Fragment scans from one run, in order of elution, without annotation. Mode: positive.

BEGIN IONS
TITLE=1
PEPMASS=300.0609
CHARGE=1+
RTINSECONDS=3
78.879 13
80.998 12
91.057 17
269.996 15
284.049 18
285.027 17
286.027 100
END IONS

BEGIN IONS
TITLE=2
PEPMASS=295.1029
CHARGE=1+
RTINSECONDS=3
73.047 20
91.058 29
225.043 12
265.019 7
266.999 38
281.051 22
283.030 100
END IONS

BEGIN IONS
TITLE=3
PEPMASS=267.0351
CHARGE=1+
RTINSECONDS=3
65.885 6
73.047 61
91.058 100
166.127 6
227.023 8
229.001 30
252.983 20
265.021 12
267.032 12
END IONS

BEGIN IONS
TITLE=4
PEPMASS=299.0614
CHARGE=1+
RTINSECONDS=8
73.047 13
91.058 24
93.054 7
227.040 10
267.017 8
268.996 35
283.049 21
284.029 6
285.028 100
299.060 7
END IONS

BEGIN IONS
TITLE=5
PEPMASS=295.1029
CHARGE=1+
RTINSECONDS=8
73.047 17
91.058 30
225.043 13
265.019 7
266.999 39
281.051 23
283.030 100
END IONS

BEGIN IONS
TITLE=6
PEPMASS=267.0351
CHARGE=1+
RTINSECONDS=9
57.032 7
65.897 7
73.047 72
91.058 100
227.022 17
229.002 38
252.984 25
265.020 17
267.034 17
END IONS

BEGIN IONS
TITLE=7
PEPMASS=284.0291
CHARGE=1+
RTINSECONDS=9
63.028 18
73.047 22
91.058 40
104.064 16
146.053 17
223.139 38
267.996 21
268.976 15
269.977 100
269.999 66
END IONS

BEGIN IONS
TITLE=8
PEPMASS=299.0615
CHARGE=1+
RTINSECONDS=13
73.047 14
91.058 23
182.082 8
221.276 13
227.040 12
268.997 39
283.027 18
285.028 91
299.062 100
END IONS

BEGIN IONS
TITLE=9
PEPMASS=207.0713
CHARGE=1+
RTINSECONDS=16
103.024 15
115.024 6
121.035 6
129.040 4
133.035 100
141.039 4
147.050 3
151.045 30
159.050 46
171.050 8
177.061 17
179.093 8
189.060 7
189.102 5
207.071 73
END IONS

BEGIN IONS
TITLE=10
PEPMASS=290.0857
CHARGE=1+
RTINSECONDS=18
70.066 8
83.958 7
130.066 6
136.075 6
149.011 7
155.082 10
158.044 7
161.840 6
167.983 9
212.090 10
223.150 16
242.093 9
244.022 7
244.116 8
272.106 16
290.086 100
END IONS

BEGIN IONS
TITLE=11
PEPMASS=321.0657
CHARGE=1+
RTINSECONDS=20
74.097 4
142.982 7
149.012 8
154.982 23
168.996 5
172.992 11
180.997 10
189.018 5
199.008 53
206.983 32
211.008 19
220.241 17
224.993 9
228.942 6
228.977 12
229.018 100
229.044 6
246.980 5
265.029 10
271.099 5
285.085 6
303.325 8
END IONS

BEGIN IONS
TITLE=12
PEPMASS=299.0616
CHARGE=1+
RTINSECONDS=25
61.011 9
91.058 8
97.028 6
125.070 6
136.062 44
137.065 25
221.938 11
221.959 9
269.000 8
281.299 6
283.031 20
285.030 33
299.062 100
END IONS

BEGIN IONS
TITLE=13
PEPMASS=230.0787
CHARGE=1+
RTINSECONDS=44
70.066 5
71.069 4
107.096 3
125.071 13
126.075 23
154.105 16
181.097 19
182.101 100
212.107 5
222.872 5
222.904 4
230.077 10
END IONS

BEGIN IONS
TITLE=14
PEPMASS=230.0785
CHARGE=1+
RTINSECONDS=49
54.974 4
86.097 4
125.071 13
126.074 12
153.101 4
154.105 14
181.097 18
182.100 100
195.944 4
212.107 5
223.157 6
230.079 8
END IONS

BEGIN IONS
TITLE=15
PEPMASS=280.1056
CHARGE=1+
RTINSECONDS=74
73.047 14
74.047 5
81.908 4
91.058 20
209.107 5
226.043 5
229.273 4
237.102 77
265.097 100
266.021 9
267.999 51
END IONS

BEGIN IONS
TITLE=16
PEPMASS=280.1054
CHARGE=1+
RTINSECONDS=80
72.002 3
73.047 15
91.058 18
223.153 8
237.102 65
265.097 100
266.021 7
267.000 6
267.999 45
END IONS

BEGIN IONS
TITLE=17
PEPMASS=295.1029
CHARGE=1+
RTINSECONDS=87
73.047 18
91.058 31
223.150 4
225.043 12
265.020 6
266.998 38
281.051 20
282.994 4
283.030 100
END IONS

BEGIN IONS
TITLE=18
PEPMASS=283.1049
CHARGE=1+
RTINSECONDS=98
73.047 12
75.044 8
91.058 30
125.045 8
161.194 9
221.251 26
238.108 11
266.102 20
266.997 11
268.974 100
283.103 54
END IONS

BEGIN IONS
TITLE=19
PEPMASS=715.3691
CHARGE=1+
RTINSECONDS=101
54.903 4
84.960 22
219.080 29
264.921 4
285.111 20
295.095 10
303.119 5
303.314 8
313.107 100
331.119 22
391.878 5
444.857 5
480.529 5
END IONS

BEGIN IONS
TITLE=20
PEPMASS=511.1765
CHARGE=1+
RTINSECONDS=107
187.955 8
205.966 13
219.076 33
219.102 14
258.034 8
283.159 7
301.039 30
303.325 13
319.050 100
393.974 8
END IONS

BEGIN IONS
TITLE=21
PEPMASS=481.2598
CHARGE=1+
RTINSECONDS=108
194.864 4
219.211 8
219.246 8
289.135 6
303.343 6
352.133 6
352.181 8
385.815 4
417.243 12
435.253 7
445.240 6
463.247 15
481.260 100
END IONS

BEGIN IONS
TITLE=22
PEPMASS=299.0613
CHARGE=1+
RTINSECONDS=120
51.894 5
65.053 6
112.977 7
215.096 6
259.184 6
268.997 10
283.031 26
285.028 30
299.062 100
END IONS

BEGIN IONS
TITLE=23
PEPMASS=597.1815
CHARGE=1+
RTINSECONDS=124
62.884 5
209.882 5
219.034 23
219.060 11
270.059 5
297.920 5
303.324 7
343.077 100
353.062 14
516.935 5
569.187 8
END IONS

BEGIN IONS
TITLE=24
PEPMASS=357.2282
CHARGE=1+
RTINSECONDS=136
57.070 10
74.097 100
91.058 9
130.065 4
218.765 14
262.271 3
303.339 4
END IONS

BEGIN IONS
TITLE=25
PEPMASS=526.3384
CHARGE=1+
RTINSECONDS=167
68.955 6
130.065 100
221.889 17
254.997 5
300.171 12
302.162 6
END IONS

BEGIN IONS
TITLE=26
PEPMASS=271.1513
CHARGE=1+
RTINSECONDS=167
53.956 5
89.978 5
159.172 6
211.087 10
219.199 38
235.087 7
253.097 25
271.152 100
END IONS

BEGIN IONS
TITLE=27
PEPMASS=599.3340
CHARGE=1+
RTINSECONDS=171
100.133 6
115.891 5
130.065 100
142.082 6
223.183 14
300.169 13
END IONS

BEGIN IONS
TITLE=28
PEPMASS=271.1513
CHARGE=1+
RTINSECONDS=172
211.087 9
222.241 17
235.087 8
253.097 30
271.151 100
END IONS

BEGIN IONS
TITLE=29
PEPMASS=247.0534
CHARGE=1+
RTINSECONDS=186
104.017 17
121.065 3
124.087 100
144.044 85
148.087 4
171.055 8
END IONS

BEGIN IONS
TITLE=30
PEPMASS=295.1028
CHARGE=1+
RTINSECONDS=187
73.047 13
91.058 35
113.902 5
222.931 7
222.952 10
225.042 15
265.018 9
266.999 44
273.114 5
281.052 23
283.030 100
288.106 5
END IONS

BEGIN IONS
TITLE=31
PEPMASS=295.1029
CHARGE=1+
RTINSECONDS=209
73.047 23
91.058 30
114.962 6
116.126 5
223.166 5
225.041 10
266.999 32
281.052 21
283.030 100
290.050 5
END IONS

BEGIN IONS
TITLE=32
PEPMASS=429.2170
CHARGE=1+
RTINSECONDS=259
80.875 4
91.058 7
119.911 4
133.065 12
167.056 5
303.330 7
429.218 100
END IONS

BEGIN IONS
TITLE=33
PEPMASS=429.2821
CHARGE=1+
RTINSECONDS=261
91.058 11
119.086 25
133.065 17
181.804 5
223.175 11
383.249 5
387.233 12
429.281 100
END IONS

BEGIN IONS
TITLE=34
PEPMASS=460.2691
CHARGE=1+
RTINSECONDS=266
57.070 10
74.097 100
99.086 6
105.070 11
167.217 7
223.180 13
314.996 6
END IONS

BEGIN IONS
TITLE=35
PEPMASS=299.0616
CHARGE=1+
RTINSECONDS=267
73.087 23
74.097 27
145.029 30
181.013 92
215.823 26
220.863 100
253.043 29
285.026 71
END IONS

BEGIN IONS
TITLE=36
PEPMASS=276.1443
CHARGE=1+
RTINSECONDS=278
100.015 4
153.004 5
155.019 29
169.034 45
171.014 61
179.055 9
183.051 21
197.066 81
199.045 46
207.086 12
209.066 5
211.081 7
211.239 4
225.097 100
227.076 35
235.117 9
253.128 97
END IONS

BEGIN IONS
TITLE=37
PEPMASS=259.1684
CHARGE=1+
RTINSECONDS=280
57.070 14
74.097 100
137.008 4
155.018 17
156.998 8
169.034 21
171.014 38
172.993 8
179.054 4
183.051 6
197.065 13
199.044 16
223.157 6
223.181 7
225.096 10
227.076 13
253.128 6
END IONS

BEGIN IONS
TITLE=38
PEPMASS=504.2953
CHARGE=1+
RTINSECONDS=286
57.071 11
74.097 100
133.065 15
219.076 9
223.181 3
303.328 3
376.049 3
END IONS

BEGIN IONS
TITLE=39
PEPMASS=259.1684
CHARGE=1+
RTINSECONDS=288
57.070 16
58.074 4
71.086 9
74.097 100
86.105 5
171.942 3
202.166 3
225.888 4
END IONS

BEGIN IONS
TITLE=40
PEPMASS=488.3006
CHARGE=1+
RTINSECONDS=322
57.071 12
74.097 100
119.085 23
219.148 5
219.185 18
221.910 8
END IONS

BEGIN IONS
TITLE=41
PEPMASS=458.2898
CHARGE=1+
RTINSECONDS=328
57.071 9
74.097 100
133.065 12
184.804 3
220.128 15
301.215 3
430.437 3
END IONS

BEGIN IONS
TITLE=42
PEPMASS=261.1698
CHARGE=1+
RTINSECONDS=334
151.024 21
153.003 12
155.019 22
167.055 15
169.034 89
171.014 68
179.055 17
181.071 11
183.050 18
195.087 28
197.066 100
199.045 49
207.086 14
209.102 18
223.118 48
225.097 88
227.076 27
233.138 7
235.118 8
237.133 17
251.149 59
253.128 37
END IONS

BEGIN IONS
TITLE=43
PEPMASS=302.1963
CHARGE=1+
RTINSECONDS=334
153.003 6
155.019 7
169.034 27
171.014 23
179.055 10
181.071 6
183.050 9
195.086 13
197.066 46
199.045 26
207.087 12
209.102 13
223.118 26
225.097 56
227.076 16
233.138 9
235.117 9
237.133 18
251.149 54
253.128 40
261.169 10
279.180 100
END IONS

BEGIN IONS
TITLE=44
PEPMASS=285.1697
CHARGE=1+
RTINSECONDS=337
153.003 14
155.019 21
171.014 100
221.102 5
237.097 18
END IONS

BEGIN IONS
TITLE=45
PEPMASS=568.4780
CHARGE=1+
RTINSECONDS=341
57.071 11
59.045 4
74.097 100
219.019 20
303.313 5
END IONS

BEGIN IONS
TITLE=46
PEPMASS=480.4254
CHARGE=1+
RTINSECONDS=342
57.071 9
74.097 100
303.315 3
END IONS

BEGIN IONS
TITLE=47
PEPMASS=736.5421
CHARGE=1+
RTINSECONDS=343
57.071 12
74.097 100
220.108 8
383.139 4
439.202 8
495.266 11
551.326 7
607.390 5
END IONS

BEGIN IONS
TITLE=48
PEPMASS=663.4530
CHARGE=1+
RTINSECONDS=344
55.028 3
57.071 23
251.046 3
327.078 39
383.140 48
439.203 58
495.265 100
551.328 36
607.390 7
END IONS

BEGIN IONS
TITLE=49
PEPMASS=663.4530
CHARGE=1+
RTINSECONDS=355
55.028 3
57.071 28
251.047 4
327.078 48
383.140 54
439.203 70
495.265 100
551.328 38
607.390 8
END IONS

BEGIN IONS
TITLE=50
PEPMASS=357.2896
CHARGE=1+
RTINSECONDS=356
57.070 16
71.086 10
91.058 8
96.032 6
143.060 15
144.068 23
161.071 33
219.262 32
303.320 11
355.051 7
357.290 100
END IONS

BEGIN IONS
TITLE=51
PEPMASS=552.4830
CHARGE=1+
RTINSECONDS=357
57.071 16
74.097 100
327.076 7
328.081 8
384.143 8
440.204 9
496.267 6
END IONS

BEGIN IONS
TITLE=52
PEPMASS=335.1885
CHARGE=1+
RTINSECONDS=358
147.080 58
197.011 22
211.027 28
213.006 30
214.986 25
225.043 49
227.022 66
229.001 100
239.059 51
241.037 38
247.012 14
253.074 17
255.052 64
257.032 76
267.090 78
275.043 15
281.105 23
283.085 75
285.063 13
309.137 26
311.117 13
335.188 48
END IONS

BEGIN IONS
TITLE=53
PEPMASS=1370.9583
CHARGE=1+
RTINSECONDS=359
131.103 5
145.881 5
327.077 14
330.695 5
383.141 27
384.144 14
439.203 55
440.208 24
495.190 9
495.265 100
496.269 48
551.330 48
552.331 35
607.390 37
608.396 25
663.451 21
664.451 22
874.814 6
1274.355 6
END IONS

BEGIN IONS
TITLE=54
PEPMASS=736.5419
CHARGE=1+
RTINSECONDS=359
57.071 14
74.097 100
383.140 6
439.202 8
495.265 12
551.328 6
607.390 4
END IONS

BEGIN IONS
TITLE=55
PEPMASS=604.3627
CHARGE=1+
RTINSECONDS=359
57.070 12
59.051 4
74.097 100
81.872 3
119.086 81
133.065 14
170.901 3
263.127 7
END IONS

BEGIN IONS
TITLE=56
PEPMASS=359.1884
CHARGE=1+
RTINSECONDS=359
52.006 4
197.011 18
211.027 43
213.007 33
227.022 91
229.002 100
247.012 27
279.092 7
303.329 9
341.212 12
359.186 30
END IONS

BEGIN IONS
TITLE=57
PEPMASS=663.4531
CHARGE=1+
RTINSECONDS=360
55.028 4
57.071 27
251.047 5
327.078 48
383.140 57
439.203 68
495.265 100
551.328 35
607.391 7
END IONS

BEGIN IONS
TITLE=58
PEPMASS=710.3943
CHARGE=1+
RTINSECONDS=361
57.070 24
74.097 100
147.117 4
303.330 5
337.023 7
383.140 5
384.142 5
393.086 4
439.204 4
440.206 11
441.207 10
496.269 18
497.272 22
525.179 6
552.333 6
553.328 12
581.240 14
609.395 10
END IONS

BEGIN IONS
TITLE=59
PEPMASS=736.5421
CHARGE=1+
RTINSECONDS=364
57.071 15
74.097 100
327.078 3
383.140 6
439.203 8
495.265 13
551.328 6
607.390 4
END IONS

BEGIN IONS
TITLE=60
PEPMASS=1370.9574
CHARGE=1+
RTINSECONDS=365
303.303 4
303.345 7
327.076 16
383.140 29
439.202 53
495.265 100
495.350 4
551.328 53
607.280 3
607.390 46
663.453 28
END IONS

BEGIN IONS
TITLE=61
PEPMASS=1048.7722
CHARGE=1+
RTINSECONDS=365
220.769 9
251.046 3
327.077 22
383.140 44
439.203 57
495.265 100
551.235 4
551.327 52
607.391 27
663.448 8
END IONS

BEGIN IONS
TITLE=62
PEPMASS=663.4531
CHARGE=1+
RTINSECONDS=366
55.028 4
57.071 26
251.046 4
327.078 45
383.140 55
439.203 68
495.265 100
551.328 35
607.391 8
END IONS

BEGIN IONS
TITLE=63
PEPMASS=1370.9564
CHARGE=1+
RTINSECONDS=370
223.198 5
327.078 15
383.140 28
439.203 58
495.265 100
551.327 52
607.389 51
663.454 30
END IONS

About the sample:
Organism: Pseudomonas donghuensis
Acquired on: Q Exactive HF
Study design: Non-targeted metabolomics compares Pseudomonas donghuensis SVBP6 wild type with a mutant strain, sampled at different growth phases, to find a fungistatic metabolite. Medium-only controls and blanks are included.
Strain: SVBP6
Project: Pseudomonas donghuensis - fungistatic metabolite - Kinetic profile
